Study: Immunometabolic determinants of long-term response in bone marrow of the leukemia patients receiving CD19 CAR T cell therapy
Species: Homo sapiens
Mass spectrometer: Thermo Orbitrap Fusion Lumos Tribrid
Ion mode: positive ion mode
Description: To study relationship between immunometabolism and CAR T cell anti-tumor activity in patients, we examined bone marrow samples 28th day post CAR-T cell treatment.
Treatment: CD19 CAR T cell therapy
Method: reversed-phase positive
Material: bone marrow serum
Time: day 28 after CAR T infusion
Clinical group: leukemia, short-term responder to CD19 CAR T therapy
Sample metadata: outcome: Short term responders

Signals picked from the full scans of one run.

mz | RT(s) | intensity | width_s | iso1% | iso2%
737.6782 | 779 | 1.5e6 | 4 | - | -
114.5182 | 779 | 1.1e6 | 9 | - | -
133.9746 | 780 | 5.2e6 | 5 | - | -
415.8176 | 780 | 4.9e6 | 7 | - | -
667.6698 | 780 | 4.3e6 | 6 | - | -
515.7461 | 780 | 4.0e6 | 5 | - | -
631.7716 | 780 | 3.9e6 | 6 | - | -
101.0084 | 780 | 3.5e6 | 5 | - | -
101.9645 | 780 | 3.3e6 | 4 | - | -
740.6720 | 780 | 3.2e6 | 5 | - | -
305.9195 | 780 | 3.0e6 | 6 | - | -
589.7471 | 780 | 3.0e6 | 5 | - | -
102.9543 | 780 | 3.0e6 | 5 | - | -
739.6738 | 780 | 3.0e6 | 5 | - | -
146.9884 | 780 | 2.8e6 | 4 | - | -
181.0145 | 780 | 2.7e6 | 5 | - | -
411.8256 | 780 | 2.5e6 | 5 | - | -
711.6793 | 780 | 2.3e6 | 5 | - | -
462.3305 | 780 | 2.0e6 | 2 | - | -
387.8650 | 780 | 2.0e6 | 3 | - | -
135.9701 | 780 | 2.0e6 | 6 | - | -
710.6811 | 780 | 1.9e6 | 4 | - | -
117.9797 | 781 | 5.0e6 | 4 | - | -
178.2895 | 781 | 4.7e6 | 5 | - | -
134.9724 | 781 | 4.6e6 | 7 | - | -
125.9622 | 781 | 4.3e6 | 5 | - | -
483.8411 | 781 | 4.0e6 | 5 | 46 | -
337.9073 | 781 | 3.5e6 | 6 | - | -
169.9839 | 781 | 2.2e6 | 2 | - | -
119.9753 | 781 | 2.2e6 | 4 | - | -
416.8153 | 781 | 2.2e6 | 8 | - | -
374.7900 | 781 | 1.7e6 | 4 | - | -
786.6015 | 781 | 1.3e6 | 10 | - | -
112.5179 | 781 | 6.3e6 | 5 | - | -
663.6774 | 781 | 4.5e6 | 4 | - | -
590.7447 | 781 | 4.3e6 | 5 | - | -
184.0016 | 781 | 4.0e6 | 5 | - | -
252.8583 | 781 | 3.7e6 | 6 | - | -
113.5183 | 781 | 3.4e6 | 7 | - | -
482.8427 | 781 | 3.3e6 | 7 | - | -
372.7943 | 781 | 3.2e6 | 5 | - | -
373.7920 | 781 | 2.8e6 | 4 | - | -
560.7539 | 781 | 2.8e6 | 6 | - | -
371.7968 | 781 | 2.5e6 | 5 | - | -
557.7704 | 781 | 2.4e6 | 5 | - | -
712.6766 | 781 | 2.0e6 | 7 | - | -
558.7685 | 781 | 2.0e6 | 6 | - | -
118.0281 | 781 | 1.9e6 | 8 | - | -
126.9598 | 781 | 1.6e6 | 3 | - | -
128.9629 | 781 | 1.5e6 | 6 | - | -
296.8807 | 782 | 6.6e6 | 7 | - | -
138.9801 | 782 | 6.5e6 | 5 | - | -
664.6754 | 782 | 6.4e6 | 7 | - | -
516.7441 | 782 | 4.6e6 | 6 | - | -
632.7700 | 782 | 3.9e6 | 6 | 51 | -
814.6010 | 782 | 3.4e6 | 5 | - | -
119.9571 | 782 | 2.9e6 | 5 | - | -
124.9643 | 782 | 2.9e6 | 5 | - | -
518.7406 | 782 | 2.4e6 | 5 | - | -
336.9162 | 782 | 2.4e6 | 3 | - | -
270.8693 | 782 | 2.4e6 | 4 | - | -
385.8261 | 782 | 2.3e6 | 6 | - | -
156.9807 | 782 | 2.2e6 | 6 | - | -
126.9701 | 782 | 1.9e6 | 5 | - | -
156.9874 | 782 | 1.2e6 | 3 | - | -
666.6712 | 782 | 6.1e6 | 6 | - | -
517.7421 | 782 | 3.9e6 | 6 | - | -
152.0707 | 782 | 1.7e6 | 10 | - | -
265.8904 | 782 | 1.3e6 | 5 | - | -
185.9965 | 783 | 2.1e6 | 6 | - | -
100.0182 | 783 | 1.1e6 | 6 | - | -
258.9373 | 783 | 1.7e6 | 4 | - | -
118.9775 | 783 | 1.3e6 | 7 | - | -
386.8240 | 784 | 2.1e6 | 4 | - | -
264.8926 | 784 | 2.0e6 | 7 | - | -
257.9393 | 784 | 9.9e5 | 3 | - | -
151.0352 | 784 | 3.3e6 | 5 | - | -
307.9149 | 784 | 2.8e6 | 8 | - | -
341.1029 | 784 | 2.1e6 | 3 | - | -
299.9643 | 784 | 1.8e6 | 6 | - | -
411.2247 | 784 | 1.2e6 | 4 | - | -
149.0961 | 785 | 3.1e6 | 6 | - | -
780.5532 | 785 | 2.7e6 | 13 | - | -
111.0154 | 785 | 1.1e6 | 4 | - | -
123.0403 | 786 | 2.6e6 | 8 | - | -
311.1625 | 786 | 9.3e5 | 8 | - | -
178.2870 | 786 | 2.5e6 | 6 | - | -
329.5930 | 786 | 1.4e6 | 5 | - | -
311.6617 | 786 | 1.3e6 | 8 | - | -
328.5943 | 787 | 4.2e6 | 8 | 36 | -
141.9888 | 787 | 4.2e6 | 3 | - | -
327.5961 | 787 | 2.8e6 | 6 | - | -
273.9171 | 787 | 2.5e6 | 4 | - | -
423.8438 | 787 | 2.1e6 | 3 | - | -
292.9256 | 787 | 2.1e6 | 3 | - | -
402.5599 | 787 | 1.7e6 | 5 | - | -
403.0589 | 787 | 1.6e6 | 6 | 72 | -
422.8457 | 787 | 1.6e6 | 3 | - | -
290.1406 | 787 | 1.3e6 | 8 | - | -
423.0735 | 787 | 1.2e6 | 7 | - | -
275.9121 | 787 | 1.1e6 | 2 | - | -
700.1894 | 787 | 8.9e5 | 7 | - | -
701.1881 | 787 | 3.3e6 | 7 | - | -
277.1326 | 787 | 2.5e6 | 7 | - | -
388.5616 | 787 | 1.6e6 | 3 | 67 | -
315.9417 | 787 | 1.6e6 | 3 | - | -
402.0604 | 787 | 1.3e6 | 5 | - | -
423.5724 | 787 | 1.3e6 | 7 | - | -
289.6415 | 787 | 1.3e6 | 4 | - | -
783.5717 | 787 | 1.3e6 | 10 | - | -
139.9944 | 787 | 1.2e6 | 3 | - | -
102.5355 | 787 | 9.9e5 | 5 | - | -
269.6436 | 787 | 9.9e5 | 6 | - | -
138.0913 | 787 | 8.6e5 | 7 | - | -
339.6220 | 788 | 4.0e6 | 5 | 40 | -
139.0179 | 788 | 2.0e6 | 7 | - | -
393.5734 | 788 | 1.8e6 | 4 | 61 | -
319.1089 | 788 | 1.7e6 | 4 | - | -
140.9617 | 788 | 1.6e6 | 8 | - | -
143.9968 | 788 | 1.1e6 | 6 | - | -
112.9784 | 788 | 9.0e5 | 5 | - | -
409.0752 | 788 | 8.5e5 | 6 | - | -
344.9223 | 788 | 8.1e5 | 4 | - | -
348.1092 | 788 | 2.9e6 | 6 | - | -
315.0279 | 788 | 2.0e6 | 9 | - | -
319.6091 | 788 | 1.2e6 | 5 | - | -
626.7243 | 788 | 8.9e5 | 7 | - | -
288.1605 | 789 | 5.8e6 | 7 | 31 | -
702.1863 | 789 | 3.9e6 | 8 | 58 | 21
328.0953 | 789 | 3.3e6 | 7 | - | -
368.8414 | 789 | 3.1e6 | 5 | 91 | -
318.1595 | 789 | 2.8e6 | 7 | - | -
317.6600 | 789 | 2.6e6 | 7 | - | -
276.6334 | 789 | 2.6e6 | 6 | - | -
240.0997 | 789 | 2.6e6 | 8 | - | -
350.1075 | 789 | 2.2e6 | 8 | - | -
339.1228 | 789 | 1.8e6 | 6 | - | -
393.0741 | 789 | 1.6e6 | 5 | - | -
277.1540 | 789 | 1.6e6 | 8 | - | -
299.1435 | 789 | 1.6e6 | 7 | - | -
277.6317 | 789 | 1.3e6 | 5 | - | -
618.2372 | 789 | 1.1e6 | 5 | 102 | -
537.8073 | 789 | 9.2e5 | 5 | - | -
552.7589 | 789 | 6.1e6 | 6 | - | -
307.1501 | 789 | 5.3e6 | 7 | 35 | -
598.2650 | 789 | 5.3e6 | 9 | - | -
552.2593 | 789 | 4.8e6 | 5 | - | -
314.0300 | 789 | 4.0e6 | 7 | - | -
543.7731 | 789 | 2.2e6 | 6 | 81 | -
627.2233 | 789 | 2.2e6 | 6 | 85 | -
758.5685 | 789 | 2.1e6 | 14 | - | -
112.9667 | 789 | 1.8e6 | 29 | - | -
572.3706 | 789 | 1.8e6 | 7 | - | -
543.2731 | 789 | 1.6e6 | 5 | - | -
316.0254 | 789 | 1.6e6 | 7 | - | -
355.0563 | 789 | 1.6e6 | 6 | - | -
761.5876 | 789 | 1.5e6 | 10 | - | -
178.9908 | 789 | 1.5e6 | 18 | - | -
280.1715 | 789 | 1.2e6 | 7 | 43 | -
594.2840 | 789 | 9.5e5 | 6 | - | -
507.8252 | 789 | 9.2e5 | 6 | - | -
539.3135 | 789 | 9.2e5 | 3 | - | -
318.1911 | 789 | 8.7e5 | 6 | - | -
395.2203 | 789 | 8.6e5 | 7 | - | -
810.6009 | 789 | 8.5e5 | 4 | - | -
102.0338 | 790 | 5.9e6 | 3 | - | -
806.5685 | 790 | 4.2e6 | 14 | 63 | -
580.2921 | 790 | 3.7e6 | 8 | 42 | -
184.0734 | 790 | 3.0e6 | 9 | - | -
295.6483 | 790 | 2.0e6 | 8 | - | -
356.0543 | 790 | 1.9e6 | 6 | - | -
124.0870 | 790 | 1.7e6 | 11 | - | -
800.9249 | 790 | 1.6e6 | 5 | 77 | -
756.5527 | 790 | 1.3e6 | 7 | - | -
285.6387 | 790 | 1.0e6 | 6 | - | -
354.9319 | 790 | 9.6e5 | 8 | - | -
683.2161 | 790 | 9.6e5 | 6 | - | -
184.4856 | 790 | 9.6e5 | 5 | - | -
403.1498 | 790 | 8.3e5 | 7 | 121 | -
223.9885 | 791 | 6.5e6 | 16 | - | -
772.4654 | 791 | 4.5e6 | 5 | 65 | -
771.9654 | 791 | 1.7e6 | 5 | - | -
362.8506 | 791 | 1.6e6 | 4 | - | -
318.6591 | 791 | 1.6e6 | 6 | - | -
1020.1295 | 791 | 1.2e6 | 5 | 74 | -
288.6406 | 791 | 8.8e5 | 6 | - | -
289.1772 | 791 | 1.3e6 | 8 | - | -
182.9619 | 791 | 1.2e6 | 15 | - | -
276.6522 | 792 | 5.7e6 | 8 | - | -
478.3290 | 792 | 4.9e6 | 7 | 33 | -
760.5842 | 792 | 3.5e6 | 15 | - | -
591.2623 | 792 | 3.4e6 | 8 | 36 | -
782.5678 | 792 | 2.5e6 | 10 | - | -
520.3391 | 792 | 2.1e6 | 11 | - | -
546.3551 | 792 | 1.5e6 | 10 | - | -
759.5722 | 792 | 1.4e6 | 6 | - | -
572.2609 | 792 | 1.4e6 | 6 | - | -
354.1125 | 792 | 1.4e6 | 6 | 44 | -
762.9795 | 792 | 1.3e6 | 5 | 78 | -
396.2184 | 792 | 1.1e6 | 8 | - | -
